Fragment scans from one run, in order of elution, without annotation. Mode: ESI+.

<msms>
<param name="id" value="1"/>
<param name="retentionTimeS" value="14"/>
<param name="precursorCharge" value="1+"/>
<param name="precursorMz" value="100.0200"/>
<masses>56.0500 56.9653 58.9538 58.9983 59.9991 72.0447 77.0086 82.0139 83.0144 95.0190</masses>
<heights>4 20 5 76 4 4 59 100 5 11</heights>
</msms>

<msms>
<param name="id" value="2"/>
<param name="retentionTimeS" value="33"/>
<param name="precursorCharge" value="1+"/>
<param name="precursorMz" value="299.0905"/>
<masses>146.0129 210.0647 218.0708 258.0651 276.0753</masses>
<heights>6 8 12 28 100</heights>
</msms>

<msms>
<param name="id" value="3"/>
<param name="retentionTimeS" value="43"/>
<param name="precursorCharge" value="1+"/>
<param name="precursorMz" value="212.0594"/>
<masses>55.0548 56.9654 88.0758 96.0807 112.0974 171.0328 183.1125 189.0436 207.0553</masses>
<heights>5 6 8 5 4 42 6 100 37</heights>
</msms>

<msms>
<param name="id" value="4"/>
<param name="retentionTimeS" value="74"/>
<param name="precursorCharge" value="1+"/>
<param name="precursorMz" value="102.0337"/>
<masses>56.0499 56.9653 60.0448 60.9580 71.9521 74.0603 79.0180 84.0443 84.9598 97.0077</masses>
<heights>1 23 4 2 15 4 4 1 100 7</heights>
</msms>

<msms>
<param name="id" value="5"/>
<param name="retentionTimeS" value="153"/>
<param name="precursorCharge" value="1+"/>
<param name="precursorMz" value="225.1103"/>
<masses>58.0655 93.0701 99.8894 101.9479 122.1149 128.0421 165.0552 225.1099</masses>
<heights>5 9 6 6 6 5 7 100</heights>
</msms>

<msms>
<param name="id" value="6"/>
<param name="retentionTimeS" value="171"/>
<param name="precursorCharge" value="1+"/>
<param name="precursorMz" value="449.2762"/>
<masses>70.0656 168.1020 185.1650 197.1373 197.8283 261.1605 279.1699 315.2240 386.2448 449.2787</masses>
<heights>7 15 8 6 6 13 8 7 13 100</heights>
</msms>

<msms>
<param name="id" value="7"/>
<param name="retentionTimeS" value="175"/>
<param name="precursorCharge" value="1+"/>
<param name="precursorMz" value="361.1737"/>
<masses>148.0733 233.1264</masses>
<heights>100 35</heights>
</msms>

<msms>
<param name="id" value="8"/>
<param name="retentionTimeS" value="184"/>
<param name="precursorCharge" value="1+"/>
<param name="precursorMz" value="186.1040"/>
<masses>69.9251 84.9601 88.0216 97.1061 120.9800 143.9978 159.8757 186.1041</masses>
<heights>2 15 16 2 2 3 2 100</heights>
</msms>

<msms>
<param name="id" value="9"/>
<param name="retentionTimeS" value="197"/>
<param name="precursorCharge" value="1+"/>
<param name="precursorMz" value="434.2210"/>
<masses>72.8980 183.8561 229.1942 253.1963 271.1714 271.2051 299.2005 301.2158 317.2113 355.6812</masses>
<heights>5 6 7 28 5 45 100 9 21 5</heights>
</msms>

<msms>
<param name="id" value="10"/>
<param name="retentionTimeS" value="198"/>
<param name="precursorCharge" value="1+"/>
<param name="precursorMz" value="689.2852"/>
<masses>126.0914 156.8873 180.1023 299.1387 343.1654 344.1727 466.2338 467.2333 565.2983 591.3201</masses>
<heights>7 6 27 9 49 100 29 8 7 49</heights>
</msms>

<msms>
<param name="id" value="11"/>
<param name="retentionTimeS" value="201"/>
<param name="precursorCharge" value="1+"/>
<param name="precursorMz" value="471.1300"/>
<masses>224.0656 277.9933 291.2908 328.1665 345.1447 346.1480 471.1241</masses>
<heights>9 5 6 10 100 28 21</heights>
</msms>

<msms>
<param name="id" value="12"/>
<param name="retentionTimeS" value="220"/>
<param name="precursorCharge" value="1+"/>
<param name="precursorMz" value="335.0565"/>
<masses>84.8952 105.0703 112.1326 207.1129 210.1125 244.0979 302.1627 317.2134 335.0609</masses>
<heights>2 2 2 12 31 9 11 3 100</heights>
</msms>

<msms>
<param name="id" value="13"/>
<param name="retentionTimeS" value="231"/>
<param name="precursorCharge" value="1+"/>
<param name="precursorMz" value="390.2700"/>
<masses>57.0619 108.0802 121.1010 168.1019 186.9674 194.1040 213.0706 246.8005 265.1900 390.2747</masses>
<heights>5 8 7 14 6 10 7 6 14 100</heights>
</msms>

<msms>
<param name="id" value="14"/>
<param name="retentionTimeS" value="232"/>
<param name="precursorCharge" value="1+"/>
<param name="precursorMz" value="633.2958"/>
<masses>53.0233 224.0593 236.0601 254.0719 267.7217 377.7050 383.1281 401.1387 508.2119 633.2964</masses>
<heights>4 8 6 8 5 5 100 54 49 20</heights>
</msms>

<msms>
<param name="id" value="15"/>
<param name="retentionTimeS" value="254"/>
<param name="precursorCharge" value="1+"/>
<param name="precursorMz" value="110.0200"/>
<masses>67.0546 72.9375 77.9989 81.0701 86.0066 87.0042 88.0044 90.9479 96.0094 97.0098</masses>
<heights>11 3 11 3 3 100 6 1 13 3</heights>
</msms>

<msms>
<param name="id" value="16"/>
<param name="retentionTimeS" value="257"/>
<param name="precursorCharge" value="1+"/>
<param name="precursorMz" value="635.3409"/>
<masses>148.0733 202.0839 203.0879 204.0632 206.0790 327.1679 331.1628 332.1660 565.1773 635.3365</masses>
<heights>22 52 2 20 19 16 100 8 2 2</heights>
</msms>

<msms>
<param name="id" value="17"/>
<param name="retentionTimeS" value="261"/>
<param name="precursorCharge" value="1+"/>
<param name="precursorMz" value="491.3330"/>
<masses>60.9650 82.9451 107.0850 223.2013 356.9494 402.1358 491.3345</masses>
<heights>3 12 3 3 3 3 100</heights>
</msms>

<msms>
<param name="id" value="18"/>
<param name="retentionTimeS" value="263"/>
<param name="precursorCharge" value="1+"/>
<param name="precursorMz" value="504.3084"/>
<masses>122.0574 129.8685 183.7851 271.9174 277.7296 504.3098</masses>
<heights>3 3 2 3 3 100</heights>
</msms>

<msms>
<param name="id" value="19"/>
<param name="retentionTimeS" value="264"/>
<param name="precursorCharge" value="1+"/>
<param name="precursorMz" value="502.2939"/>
<masses>95.0852 121.1013 140.0682 260.0446 264.9502 311.3570 502.2957</masses>
<heights>1 1 2 1 1 1 100</heights>
</msms>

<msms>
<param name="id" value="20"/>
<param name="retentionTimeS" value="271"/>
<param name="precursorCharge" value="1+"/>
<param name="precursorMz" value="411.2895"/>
<masses>81.0701 95.0856 107.0856 109.1012 157.1011 159.1171 169.1010 251.1801 281.2262 411.2868</masses>
<heights>24 25 22 20 21 25 29 26 27 100</heights>
</msms>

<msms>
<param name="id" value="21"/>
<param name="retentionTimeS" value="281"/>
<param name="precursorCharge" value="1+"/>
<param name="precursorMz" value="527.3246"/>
<masses>75.0266 217.1342 328.2035 342.2179 343.2220 370.2141 384.2286 388.2240 402.2378 527.3311</masses>
<heights>11 5 11 100 10 12 28 11 16 49</heights>
</msms>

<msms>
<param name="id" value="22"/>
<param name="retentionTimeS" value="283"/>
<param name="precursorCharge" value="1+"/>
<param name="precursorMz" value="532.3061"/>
<masses>86.9266 233.0607 356.8421 372.3506 446.0162 532.3031</masses>
<heights>5 7 6 7 7 100</heights>
</msms>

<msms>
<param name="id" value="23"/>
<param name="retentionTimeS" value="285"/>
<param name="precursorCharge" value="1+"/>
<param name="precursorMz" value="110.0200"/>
<masses>67.0546 72.9374 77.9989 81.0701 86.0064 87.0042 88.0043 90.9479 96.0095 97.0096</masses>
<heights>14 4 12 3 3 100 5 3 10 1</heights>
</msms>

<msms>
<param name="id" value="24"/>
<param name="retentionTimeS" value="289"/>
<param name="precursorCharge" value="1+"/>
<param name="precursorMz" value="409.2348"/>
<masses>71.0989 107.0859 159.1172 174.1297 189.1656 192.1087 193.8801 409.2322</masses>
<heights>5 5 12 6 6 5 6 100</heights>
</msms>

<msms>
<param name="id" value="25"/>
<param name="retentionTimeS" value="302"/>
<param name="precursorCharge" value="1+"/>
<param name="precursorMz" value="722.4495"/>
<masses>166.0850 168.1017 180.1020 287.1751 305.1870 374.3105 430.2707</masses>
<heights>9 8 100 11 37 9 42</heights>
</msms>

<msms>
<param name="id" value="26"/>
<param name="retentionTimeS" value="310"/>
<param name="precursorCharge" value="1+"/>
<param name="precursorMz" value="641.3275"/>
<masses>202.0839 212.0660 224.0660 225.0698 315.1674 316.1714 337.1498 338.1527 349.1502 641.3262</masses>
<heights>2 35 100 4 18 1 64 5 13 2</heights>
</msms>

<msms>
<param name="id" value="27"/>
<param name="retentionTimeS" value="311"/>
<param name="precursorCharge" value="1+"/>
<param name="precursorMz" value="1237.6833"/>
<masses>148.0735 202.0839 212.0660 224.0658 315.1678 316.1703 327.1682 337.1495 349.1504 619.3429</masses>
<heights>21 72 24 100 95 7 5 54 6 5</heights>
</msms>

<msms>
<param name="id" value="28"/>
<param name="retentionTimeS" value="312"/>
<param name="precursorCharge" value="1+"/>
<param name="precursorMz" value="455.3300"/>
<masses>81.0703 391.3127 393.3275 405.1570 413.2662 414.2671 415.2764 437.3163 438.3194 455.3257</masses>
<heights>2 2 2 2 100 91 12 40 2 100</heights>
</msms>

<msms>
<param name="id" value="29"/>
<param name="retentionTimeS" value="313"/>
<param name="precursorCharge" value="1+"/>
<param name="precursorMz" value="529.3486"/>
<masses>53.9881 73.9625 75.9546 222.0456 345.2430 411.1990 447.2208 466.8894 511.3389 529.3542</masses>
<heights>4 4 4 5 7 7 22 5 11 100</heights>
</msms>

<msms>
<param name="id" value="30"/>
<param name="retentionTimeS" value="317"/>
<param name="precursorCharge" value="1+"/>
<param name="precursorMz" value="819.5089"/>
<masses>65.9855 66.0346 124.8481 206.0911 324.8694 429.2343 447.2421 448.2448 522.7162</masses>
<heights>5 5 7 5 8 24 100 12 7</heights>
</msms>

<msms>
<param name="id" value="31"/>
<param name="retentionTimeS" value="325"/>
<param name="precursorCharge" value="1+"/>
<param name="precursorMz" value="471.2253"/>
<masses>80.9480 413.2665 429.2316 435.2484 436.2501 447.2416 448.2468 453.3474 465.2513 466.2531</masses>
<heights>65 12 7 100 12 24 15 37 21 11</heights>
</msms>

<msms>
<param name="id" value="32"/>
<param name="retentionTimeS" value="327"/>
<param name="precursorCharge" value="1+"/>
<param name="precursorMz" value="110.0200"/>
<masses>67.0547 72.9378 77.9990 81.0704 86.0068 87.0042 88.0043 90.9481 96.0093 97.0099</masses>
<heights>12 2 10 4 1 100 9 1 10 5</heights>
</msms>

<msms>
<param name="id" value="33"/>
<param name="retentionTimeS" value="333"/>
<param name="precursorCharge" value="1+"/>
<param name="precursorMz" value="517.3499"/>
<masses>129.0957 442.0074 476.3084 499.3405 517.3447</masses>
<heights>6 9 8 29 100</heights>
</msms>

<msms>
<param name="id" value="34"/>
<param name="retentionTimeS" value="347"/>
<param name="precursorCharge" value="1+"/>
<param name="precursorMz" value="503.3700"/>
<masses>58.0245 192.2426 435.2473 435.2898 436.2535 503.3736</masses>
<heights>4 6 83 5 13 100</heights>
</msms>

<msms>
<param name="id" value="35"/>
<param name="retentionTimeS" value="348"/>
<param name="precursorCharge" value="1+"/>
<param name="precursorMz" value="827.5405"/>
<masses>98.9314 241.2435 435.2487 436.2521 437.2615</masses>
<heights>3 3 100 45 15</heights>
</msms>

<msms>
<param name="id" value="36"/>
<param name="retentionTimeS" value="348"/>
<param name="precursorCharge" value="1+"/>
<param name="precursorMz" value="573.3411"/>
<masses>146.0579 148.0735 184.0740 202.0840 203.0875 281.1614 315.1680 316.1723 327.1683 573.3419</masses>
<heights>19 20 2 100 4 5 63 2 29 6</heights>
</msms>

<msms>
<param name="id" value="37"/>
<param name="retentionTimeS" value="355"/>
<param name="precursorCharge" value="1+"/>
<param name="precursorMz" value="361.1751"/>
<masses>167.9944 321.1834 331.1426 343.1661 361.1755</masses>
<heights>3 10 3 16 100</heights>
</msms>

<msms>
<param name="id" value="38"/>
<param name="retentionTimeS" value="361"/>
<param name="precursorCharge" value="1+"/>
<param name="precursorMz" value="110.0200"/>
<masses>67.0547 72.9375 77.9991 81.0704 87.0042 88.0044 90.9482 96.0093 97.0098</masses>
<heights>4 2 12 1 100 10 2 12 7</heights>
</msms>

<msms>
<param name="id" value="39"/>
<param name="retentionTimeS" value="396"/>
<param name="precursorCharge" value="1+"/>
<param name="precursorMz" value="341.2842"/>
<masses>81.0701 95.0858 109.1015 135.1169 159.1170 187.1481 213.1636 227.1796 323.2737 341.2876</masses>
<heights>16 20 9 18 17 17 18 14 100 99</heights>
</msms>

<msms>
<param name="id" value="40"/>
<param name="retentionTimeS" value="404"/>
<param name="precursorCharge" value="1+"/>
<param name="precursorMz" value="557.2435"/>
<masses>82.0015 88.0052 90.9768 308.0764 421.2692 489.2563</masses>
<heights>6 5 39 6 100 31</heights>
</msms>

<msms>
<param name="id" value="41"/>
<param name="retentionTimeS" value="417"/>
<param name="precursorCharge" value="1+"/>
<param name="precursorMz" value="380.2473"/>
<masses>88.8828 321.2106 339.2212 340.2253 357.2318</masses>
<heights>4 39 100 6 49</heights>
</msms>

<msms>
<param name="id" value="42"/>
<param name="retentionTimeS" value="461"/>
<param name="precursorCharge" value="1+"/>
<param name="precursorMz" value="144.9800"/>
<masses>62.9295 100.1122 103.9557 120.9652 121.9663 122.9696 131.9618 144.9823</masses>
<heights>19 1 10 1 100 1 1 6</heights>
</msms>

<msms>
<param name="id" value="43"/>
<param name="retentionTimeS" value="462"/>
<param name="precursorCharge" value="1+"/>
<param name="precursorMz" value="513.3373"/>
<masses>60.0622 148.9176 150.0415 220.9354 233.1711 240.8010 361.2180 398.9821 513.3378</masses>
<heights>4 5 4 4 4 5 35 6 100</heights>
</msms>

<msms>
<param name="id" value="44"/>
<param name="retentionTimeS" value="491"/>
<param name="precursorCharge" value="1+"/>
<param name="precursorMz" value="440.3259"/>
<masses>56.9509 90.9765 158.0340 158.9638 160.0494 305.2818 314.8726 422.9666 440.3263</masses>
<heights>1 6 17 2 2 9 2 1 100</heights>
</msms>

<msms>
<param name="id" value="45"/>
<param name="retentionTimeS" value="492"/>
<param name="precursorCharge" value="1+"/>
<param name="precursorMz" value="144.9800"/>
<masses>62.9296 100.1125 103.9557 121.9663 122.9705 144.9824</masses>
<heights>18 1 12 100 1 6</heights>
</msms>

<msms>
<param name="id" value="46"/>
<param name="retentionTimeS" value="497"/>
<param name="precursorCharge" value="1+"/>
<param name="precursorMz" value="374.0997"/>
<masses>73.0473 90.9768 91.0575 92.0566 93.0545 286.0096 287.0062 288.0093 357.0690 358.0678</masses>
<heights>45 19 100 7 29 7 36 26 28 9</heights>
</msms>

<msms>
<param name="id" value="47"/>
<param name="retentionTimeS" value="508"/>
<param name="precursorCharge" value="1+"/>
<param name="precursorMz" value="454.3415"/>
<masses>91.9124 172.0494 182.8934 213.0887 228.9035 235.1465 305.2824 383.3759 454.3422</masses>
<heights>1 15 1 2 1 1 11 2 100</heights>
</msms>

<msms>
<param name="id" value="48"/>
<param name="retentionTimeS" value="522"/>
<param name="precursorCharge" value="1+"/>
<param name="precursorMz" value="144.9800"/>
<masses>62.9295 103.9557 121.9663 122.9700 131.9619 144.9823</masses>
<heights>18 11 100 1 1 6</heights>
</msms>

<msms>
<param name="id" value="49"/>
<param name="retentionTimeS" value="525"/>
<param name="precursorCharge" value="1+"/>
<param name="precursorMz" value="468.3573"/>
<masses>69.0037 73.9845 181.1993 186.0654 195.9718 305.2811 362.3417 468.3578</masses>
<heights>1 1 1 15 1 11 1 100</heights>
</msms>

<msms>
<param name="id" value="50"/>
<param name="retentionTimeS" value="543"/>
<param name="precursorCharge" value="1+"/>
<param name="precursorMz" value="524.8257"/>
<masses>52.9265 91.9115 97.8639 169.1239 184.8890 217.2481 252.8762 320.8650</masses>
<heights>4 8 5 5 100 5 56 35</heights>
</msms>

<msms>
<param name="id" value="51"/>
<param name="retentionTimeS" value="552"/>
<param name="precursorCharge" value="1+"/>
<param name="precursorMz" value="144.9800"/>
<masses>62.9295 80.9396 103.9556 121.9662 122.9703 144.9823</masses>
<heights>17 1 11 100 1 6</heights>
</msms>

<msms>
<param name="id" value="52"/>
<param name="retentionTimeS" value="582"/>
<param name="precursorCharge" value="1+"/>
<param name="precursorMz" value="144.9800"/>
<masses>62.9295 103.9557 120.9654 121.9663 122.9701 131.9620 144.9824</masses>
<heights>18 12 1 100 1 1 7</heights>
</msms>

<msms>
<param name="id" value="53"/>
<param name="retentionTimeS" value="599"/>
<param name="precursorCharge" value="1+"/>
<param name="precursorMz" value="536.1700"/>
<masses>73.0472 91.0575 149.0450 167.0556 239.0950 263.9583 281.0506 299.0616 344.9765 415.0385</masses>
<heights>12 22 19 40 11 9 11 100 11 10</heights>
</msms>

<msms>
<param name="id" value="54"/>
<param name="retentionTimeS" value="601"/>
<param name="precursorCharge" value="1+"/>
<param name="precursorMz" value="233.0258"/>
<masses>60.9422 87.9774 87.9820 99.8505 104.0084 105.0035 131.0562 147.0143 160.0332 174.1281</masses>
<heights>5 42 6 6 100 8 5 22 5 6</heights>
</msms>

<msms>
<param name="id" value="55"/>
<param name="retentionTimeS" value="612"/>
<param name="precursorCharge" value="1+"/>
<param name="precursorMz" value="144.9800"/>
<masses>62.9295 103.9557 121.9663 144.9823</masses>
<heights>20 12 100 7</heights>
</msms>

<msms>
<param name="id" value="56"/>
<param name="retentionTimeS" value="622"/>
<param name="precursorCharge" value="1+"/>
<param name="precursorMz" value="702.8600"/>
<masses>90.9769 91.9119 158.9644 180.0139 226.9517 362.9250 692.1823</masses>
<heights>64 5 68 5 100 7 6</heights>
</msms>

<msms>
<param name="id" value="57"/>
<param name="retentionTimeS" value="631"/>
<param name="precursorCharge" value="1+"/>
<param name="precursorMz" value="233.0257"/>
<masses>87.9771 104.0083 122.0136 122.0471 147.0150</masses>
<heights>61 100 6 7 25</heights>
</msms>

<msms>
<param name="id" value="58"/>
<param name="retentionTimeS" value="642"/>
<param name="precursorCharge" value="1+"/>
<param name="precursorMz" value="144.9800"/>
<masses>62.9295 103.9556 121.9662 122.9698 144.9822</masses>
<heights>20 12 100 1 6</heights>
</msms>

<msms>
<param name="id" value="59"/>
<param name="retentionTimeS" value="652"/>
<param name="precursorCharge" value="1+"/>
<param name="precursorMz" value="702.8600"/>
<masses>90.9769 91.9111 114.9999 158.9645 226.9520 362.9267</masses>
<heights>52 5 4 64 100 6</heights>
</msms>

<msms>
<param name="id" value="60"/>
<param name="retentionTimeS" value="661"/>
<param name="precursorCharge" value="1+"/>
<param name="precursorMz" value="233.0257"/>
<masses>52.0723 87.9774 104.0085 105.0043 129.8728 136.0184 147.0139 174.1277</masses>
<heights>5 58 100 10 6 6 13 8</heights>
</msms>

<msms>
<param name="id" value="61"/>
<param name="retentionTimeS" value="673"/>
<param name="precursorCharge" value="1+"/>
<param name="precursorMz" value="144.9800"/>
<masses>62.9295 80.9395 103.9557 121.9663 122.9698 144.9823</masses>
<heights>18 1 11 100 1 6</heights>
</msms>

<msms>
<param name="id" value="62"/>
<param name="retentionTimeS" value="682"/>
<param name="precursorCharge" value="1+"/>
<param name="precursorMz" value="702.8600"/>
<masses>54.0786 90.9767 158.9644 226.9517</masses>
<heights>4 60 56 100</heights>
</msms>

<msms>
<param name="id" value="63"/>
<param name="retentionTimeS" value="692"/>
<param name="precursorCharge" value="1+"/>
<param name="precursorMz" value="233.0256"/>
<masses>80.9906 87.9771 104.0082 105.0038 147.0141 174.1275 196.9032</masses>
<heights>7 64 100 10 11 6 7</heights>
</msms>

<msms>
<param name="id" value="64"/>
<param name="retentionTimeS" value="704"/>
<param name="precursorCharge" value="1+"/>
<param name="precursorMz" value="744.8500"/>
<masses>51.0218 64.9779 141.1263 200.9523 231.2137 313.0791 336.9268 404.9156</masses>
<heights>2 57 3 100 4 4 26 5</heights>
</msms>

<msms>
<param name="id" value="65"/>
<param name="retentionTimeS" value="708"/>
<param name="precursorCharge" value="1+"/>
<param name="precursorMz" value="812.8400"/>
<masses>64.9779 90.9769 91.9136 158.9643 200.9525 226.9529 336.9275 404.9164 472.9000 608.3092</masses>
<heights>56 12 2 11 100 9 21 7 2 2</heights>
</msms>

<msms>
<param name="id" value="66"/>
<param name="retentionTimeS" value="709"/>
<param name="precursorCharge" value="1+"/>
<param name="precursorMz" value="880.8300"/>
<masses>56.0111 64.9778 76.0630 90.9764 200.9524 226.9516 336.9272 404.9154</masses>
<heights>3 40 4 16 100 5 22 9</heights>
</msms>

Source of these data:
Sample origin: Rattus norvegicus
Mass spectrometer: Q Exactive
Study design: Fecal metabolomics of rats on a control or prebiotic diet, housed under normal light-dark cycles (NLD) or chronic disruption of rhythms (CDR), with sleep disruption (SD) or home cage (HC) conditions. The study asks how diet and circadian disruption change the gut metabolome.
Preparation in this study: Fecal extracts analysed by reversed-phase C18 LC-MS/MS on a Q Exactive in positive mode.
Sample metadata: treatment: control diet; material: feces; setting: normal light-dark cycle
Dataset: ONR Primary - Rat - fecal
Accession: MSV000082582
